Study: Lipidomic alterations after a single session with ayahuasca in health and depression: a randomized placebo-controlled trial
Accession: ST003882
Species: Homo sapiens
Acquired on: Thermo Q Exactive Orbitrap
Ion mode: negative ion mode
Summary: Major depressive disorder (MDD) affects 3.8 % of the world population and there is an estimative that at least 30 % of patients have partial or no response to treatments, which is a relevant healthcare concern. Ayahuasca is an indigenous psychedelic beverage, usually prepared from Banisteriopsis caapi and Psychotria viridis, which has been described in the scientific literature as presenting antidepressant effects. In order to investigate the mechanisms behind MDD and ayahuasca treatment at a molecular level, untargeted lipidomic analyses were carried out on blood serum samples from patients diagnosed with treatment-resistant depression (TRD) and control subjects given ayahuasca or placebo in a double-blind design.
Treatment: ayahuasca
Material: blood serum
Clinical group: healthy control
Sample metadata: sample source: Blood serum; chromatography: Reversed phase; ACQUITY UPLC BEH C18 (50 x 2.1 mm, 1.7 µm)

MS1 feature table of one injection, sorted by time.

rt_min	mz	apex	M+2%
13.54	687.5722	2.9e5	-
13.54	333.1554	2.9e5	-
13.54	451.2105	2.4e5	-
13.54	347.1712	2.3e5	-
13.54	421.0508	2.2e5	-
13.54	298.9969	2.1e5	-
13.54	243.1601	1.9e5	-
13.54	503.2863	1.9e5	-
13.54	391.1976	1.9e5	-
13.54	777.6140	1.8e5	-
13.54	461.2396	1.6e5	-
13.54	487.2915	1.6e5	-
13.54	399.2385	1.6e5	-
13.55	594.3131	3.1e5	-
13.55	489.2704	2.4e5	-
13.55	359.1711	2.2e5	-
13.55	218.0006	2.0e5	-
13.55	365.1372	2.0e5	-
13.55	301.1657	1.7e5	-
13.55	216.9696	1.7e5	-
13.55	145.0869	1.7e5	-
13.55	449.0974	1.6e5	-
13.55	387.1659	1.5e5	-
13.55	438.1987	1.5e5	-
13.56	217.0230	2.9e5	-
13.56	359.2073	2.5e5	-
13.56	239.1288	2.3e5	-
13.56	419.2288	2.0e5	-
13.56	392.1562	1.9e5	-
13.56	375.2384	1.8e5	-
13.56	245.1031	1.6e5	-
13.56	517.2655	1.5e5	-
13.56	230.0280	1.5e5	-
13.56	447.2238	1.3e5	-
13.57	433.2080	2.8e5	-
13.57	429.2123	2.0e5	-
13.57	531.3174	2.0e5	-
13.57	403.1971	1.9e5	-
13.57	301.1291	1.8e5	-
13.57	541.0032	1.6e5	-
13.57	417.2494	1.6e5	-
13.59	345.0345	3.0e5	-
13.59	670.5737	2.9e5	-
13.59	751.5683	2.5e5	-
13.59	494.2243	2.0e5	-
13.59	213.1136	1.7e5	-
13.59	229.1442	1.6e5	-
13.59	471.2594	1.3e5	-
13.59	475.2911	1.3e5	-
13.59	514.3056	1.0e5	-
13.60	415.2334	3.0e5	-
13.60	473.2760	2.9e5	-
13.60	459.2601	2.2e5	-
13.60	543.2828	1.9e5	-
13.60	201.0159	1.7e5	-
13.61	375.2024	2.8e5	-
13.61	216.9822	2.1e5	-
13.61	473.2388	1.8e5	-
13.61	445.2080	1.7e5	-
13.61	477.2704	1.4e5	-
13.61	444.2623	1.4e5	-
13.61	139.0070	1.4e5	-
13.61	561.3278	1.4e5	-
13.62	219.9990	3.2e5	-
13.62	209.9690	2.9e5	-
13.62	445.2439	2.7e5	-
13.62	433.2440	2.2e5	-
13.62	457.2446	2.2e5	-
13.62	227.0924	1.9e5	-
13.62	517.3014	1.9e5	-
13.62	589.3588	1.6e5	-
13.62	419.2651	1.5e5	-
13.62	345.2282	1.4e5	-
13.62	399.1786	1.4e5	-
13.62	341.1963	1.2e5	-
13.62	171.0662	1.2e5	-
13.62	200.9496	9.6e4	-
13.64	231.0872	3.9e5	-
13.64	533.2964	2.1e5	-
13.64	415.1971	2.0e5	-
13.64	502.9878	1.9e5	-
13.64	545.3323	1.8e5	-
13.64	371.1714	1.6e5	-
13.64	403.2334	1.5e5	-
13.65	389.1817	2.4e5	-
13.65	467.3123	2.4e5	-
13.65	371.2075	2.3e5	-
13.65	375.1661	1.7e5	-
13.65	125.8998	1.7e5	-
13.65	363.2026	1.4e5	-
13.65	542.9913	1.4e5	-
13.65	343.1761	1.3e5	-
13.65	936.9797	1.2e5	-
13.65	173.0038	1.0e5	-
13.66	536.2710	1.9e5	-
13.66	245.1030	1.8e5	-
13.66	315.1811	1.5e5	-
13.66	347.1710	1.3e5	-
13.67	202.9969	2.6e5	-
13.67	136.8629	2.1e5	-
13.67	217.0241	1.8e5	-
13.67	389.2182	1.6e5	-
13.67	636.9752	1.4e5	-
13.67	226.1452	1.3e5	-
13.67	343.2124	1.2e5	-
13.67	216.9690	1.2e5	-
13.67	305.1605	1.1e5	-
13.68	125.9002	1.8e5	-
13.68	224.0233	1.2e5	-
13.68	353.1369	9.2e4	-
13.70	216.9857	2.1e5	-
13.70	682.9709	1.2e5	-
13.70	111.0451	1.1e5	-
13.70	434.9323	9.7e4	-
13.70	243.1963	8.2e4	-
13.70	111.0200	8.2e4	-
13.71	173.1182	2.2e5	-
13.71	389.0765	1.9e5	-
13.71	157.0505	1.4e5	-
13.71	468.3058	9.3e4	-
13.71	126.9872	7.5e4	-
13.72	141.0113	3.6e5	-
13.72	247.0136	2.4e5	-
13.72	216.9824	1.5e5	-
13.72	171.0274	1.5e5	-
13.72	159.0147	1.4e5	-
13.72	139.0764	1.0e5	-
13.72	232.9979	8.6e4	-
13.73	174.0019	3.5e5	-
13.75	141.0123	1.9e5	-
13.75	141.0625	1.4e5	-
13.75	357.2284	8.0e4	-
13.75	101.0244	6.4e4	-
13.76	358.9342	3.5e5	-
13.76	434.9201	3.4e5	-
13.76	516.9228	1.4e5	-
13.76	598.9252	1.1e5	-
13.77	117.0194	3.7e5	-
13.77	178.9631	2.8e5	-
13.77	282.9482	2.0e5	-
13.77	440.9371	1.3e5	-
13.77	230.0280	1.0e5	-
13.78	352.9172	2.9e5	-
13.78	216.9093	1.1e5	-
13.78	336.8591	9.3e4	-
13.78	260.9536	8.4e4	-
13.80	260.8733	9.1e4	-
13.80	113.0244	8.1e4	-
13.81	229.1806	6.6e4	-
13.81	311.2228	6.5e4	-
13.82	148.9701	2.1e5	-
13.83	298.1565	8.9e4	-
13.83	255.1604	8.1e4	-
13.83	167.8775	7.9e4	-
13.85	371.1707	7.8e4	-
13.85	294.1788	6.8e4	-
13.87	227.0526	9.2e4	-
13.87	283.1550	8.3e4	-
13.87	311.2591	7.1e4	-
13.88	299.1861	8.1e4	-
13.88	157.9941	7.0e4	-
13.90	364.9286	9.3e4	-
13.90	315.9354	7.7e4	-
13.92	285.1708	8.0e4	-
13.93	371.2075	7.6e4	-
